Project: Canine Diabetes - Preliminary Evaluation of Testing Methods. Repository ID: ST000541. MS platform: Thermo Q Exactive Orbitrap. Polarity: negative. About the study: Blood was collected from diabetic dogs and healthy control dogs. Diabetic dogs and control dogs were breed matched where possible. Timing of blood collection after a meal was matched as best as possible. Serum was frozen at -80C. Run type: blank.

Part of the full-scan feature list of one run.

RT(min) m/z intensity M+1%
16.47 200.058 5.5e4 -
16.47 123.039 4.6e4 -
16.47 94.041 4.6e4 -
16.47 174.042 4.3e4 -
16.47 252.100 4.1e4 -
16.47 168.031 4.0e4 -
16.47 173.058 3.7e4 -
16.47 142.016 3.7e4 -
16.47 241.084 3.3e4 -
16.47 230.104 2.9e4 -
16.47 151.013 2.4e4 -
16.47 151.026 2.4e4 -
16.47 218.105 2.3e4 -
16.47 235.074 2.3e4 -
16.47 176.083 2.3e4 -
16.47 224.094 2.2e4 -
16.48 93.009 1.0e5 -
16.48 206.967 2.0e4 -
16.48 116.964 5.1e4 -
16.48 164.839 2.2e4 -
16.49 340.859 2.2e4 -
16.49 79.030 4.7e4 -
16.49 243.100 3.6e4 -
16.49 239.105 2.9e4 -
16.49 84.022 2.5e4 -
16.49 175.887 2.3e4 -
16.49 84.990 2.0e4 -
16.49 240.060 2.0e4 -
16.50 172.071 3.0e4 -
16.50 213.079 2.0e4 -
16.50 275.011 3.9e4 -
16.50 195.067 2.0e4 -
16.50 202.073 1.1e5 -
16.50 189.078 1.0e5 -
16.50 111.020 8.7e4 -
16.50 199.074 5.9e4 -
16.50 211.074 5.5e4 -
16.50 126.067 4.7e4 -
16.50 196.072 4.4e4 -
16.50 188.094 4.4e4 -
16.50 189.042 4.1e4 -
16.50 81.045 3.8e4 -
16.50 162.031 3.4e4 -
16.50 149.083 3.3e4 -
16.50 133.015 3.3e4 -
16.50 226.073 3.3e4 -
16.50 232.084 3.2e4 -
16.50 125.047 3.1e4 -
16.50 199.063 3.0e4 -
16.50 119.044 2.9e4 -
16.50 226.084 2.8e4 -
16.50 212.058 2.5e4 -
16.50 160.070 2.4e4 -
16.50 215.069 1.9e4 -
16.51 173.047 9.7e4 -
16.51 146.055 7.1e4 -
16.51 172.028 3.3e4 -
16.51 158.072 3.3e4 -
16.51 201.089 3.0e4 -
16.51 203.057 3.0e4 -
16.51 920.561 2.5e4 -
16.51 180.041 2.2e4 -
16.51 220.084 2.1e4 -
16.51 147.056 1.9e4 -
16.51 140.025 3.5e4 -
16.51 151.051 2.8e4 -
16.51 96.033 2.3e4 -
16.51 116.895 1.0e5 -
16.51 144.044 4.2e4 -
16.51 277.008 2.2e4 -
16.51 112.040 2.1e4 -
16.52 121.004 4.5e4 -
16.52 209.058 3.4e4 -
16.52 208.063 2.6e4 -
16.52 90.981 2.5e4 -
16.52 129.046 2.0e4 -
16.52 161.083 9.9e4 -
16.52 146.072 6.6e4 -
16.52 237.089 5.6e4 -
16.52 135.057 5.1e4 -
16.52 228.089 3.6e4 -
16.52 117.046 3.6e4 -
16.52 185.047 3.3e4 -
16.52 227.105 2.7e4 -
16.52 264.100 2.3e4 -
16.52 876.577 2.2e4 -
16.53 134.072 1.3e5 -
16.53 150.031 9.7e4 -
16.53 160.052 8.7e4 -
16.53 196.972 7.6e4 -
16.53 213.089 7.6e4 -
16.53 212.094 4.7e4 -
16.53 119.061 4.4e4 -
16.53 106.070 3.1e4 -
16.53 203.094 2.8e4 -
16.53 222.078 2.4e4 -
16.53 118.005 5.7e4 -
16.53 110.025 2.2e4 -
16.53 242.105 2.0e4 -
16.54 923.582 1.9e4 -
16.54 194.047 2.5e4 -
16.54 169.052 1.2e5 18
16.54 173.083 9.8e4 -
16.54 159.031 9.6e4 -
16.54 182.047 9.1e4 -
16.54 196.063 8.1e4 -
16.54 185.083 5.6e4 -
16.54 223.074 5.4e4 -
16.54 96.056 5.3e4 -
16.54 201.078 4.6e4 -
16.54 154.041 3.0e4 -
16.54 106.013 2.8e4 -
16.54 179.094 2.6e4 -
16.54 149.054 2.4e4 -
16.54 102.010 2.3e4 -
16.54 206.967 2.1e4 -
16.54 845.565 2.0e4 -
16.55 880.604 5.4e4 -
16.55 927.524 4.3e4 -
16.55 174.926 3.3e4 -
16.56 207.935 3.5e4 -
16.57 841.583 2.4e4 -
16.58 201.906 3.4e4 -
16.58 149.083 2.0e4 -
16.58 775.598 2.0e4 -
16.59 128.025 4.8e4 -
16.59 201.078 4.5e4 -
16.59 227.105 3.5e4 -
16.59 206.967 2.8e4 -
16.59 225.796 2.7e4 -
16.59 122.072 2.0e4 -
16.59 118.024 1.9e4 -
16.59 168.041 1.9e4 -
16.59 223.798 4.1e4 -
16.59 157.062 2.0e4 -
16.60 128.036 2.0e4 -
16.60 230.104 2.0e4 -
16.60 255.100 1.9e4 -
16.60 188.094 3.5e4 -
16.60 158.055 3.5e4 -
16.60 894.548 2.6e4 -
16.60 83.930 2.4e4 -
16.61 90.980 2.9e4 -
16.61 84.020 2.7e4 -
16.62 118.992 4.4e4 -
16.62 136.015 1.9e4 -
16.62 833.609 9.3e4 -
16.63 776.546 2.0e4 -
16.63 215.857 1.9e4 -
16.63 95.025 1.1e5 -
16.63 116.894 1.1e5 -
16.64 250.887 2.3e4 -
16.64 920.562 2.0e4 -
16.64 922.489 3.4e4 -
16.65 165.906 3.2e4 -
16.65 117.061 2.3e4 -
16.65 176.859 2.6e4 -
16.66 127.897 3.4e4 -
16.66 856.599 1.2e5 -
16.67 923.494 2.5e4 -
16.67 362.875 2.2e4 -
16.67 108.057 4.7e4 -
16.67 205.073 4.6e4 -
16.67 178.062 4.2e4 -
16.67 155.046 4.0e4 -
16.67 126.067 3.7e4 -
16.67 137.035 3.2e4 -
16.67 218.068 2.3e4 -
16.67 211.046 2.3e4 -
16.67 162.031 2.2e4 -
16.67 167.057 2.2e4 -
16.67 178.073 2.1e4 -
16.68 193.932 2.9e4 -
16.68 340.859 2.8e4 -
16.68 806.584 2.4e4 -
16.68 817.581 2.3e4 -
16.68 185.083 3.1e4 -
16.68 91.022 3.0e4 -
16.68 150.934 2.6e4 -
16.68 166.040 2.4e4 -
16.68 775.597 2.2e4 -
16.68 223.028 2.2e4 -
16.68 928.528 2.5e4 -
16.69 655.158 7.4e4 58
16.69 110.025 1.9e4 -
16.69 240.060 3.1e4 -
16.70 135.068 9.5e4 -
16.70 174.863 7.1e4 -
16.70 160.052 4.1e4 -
16.70 138.031 2.2e4 -
16.70 168.041 2.1e4 -
16.70 167.057 1.9e4 -
16.71 293.176 2.3e4 -
16.71 116.896 1.1e5 -
16.72 193.932 3.0e4 -
16.72 116.962 1.2e5 -
16.72 767.542 2.0e4 -
16.72 950.512 2.0e4 -
16.73 193.073 2.0e4 -
16.74 93.020 3.5e4 -
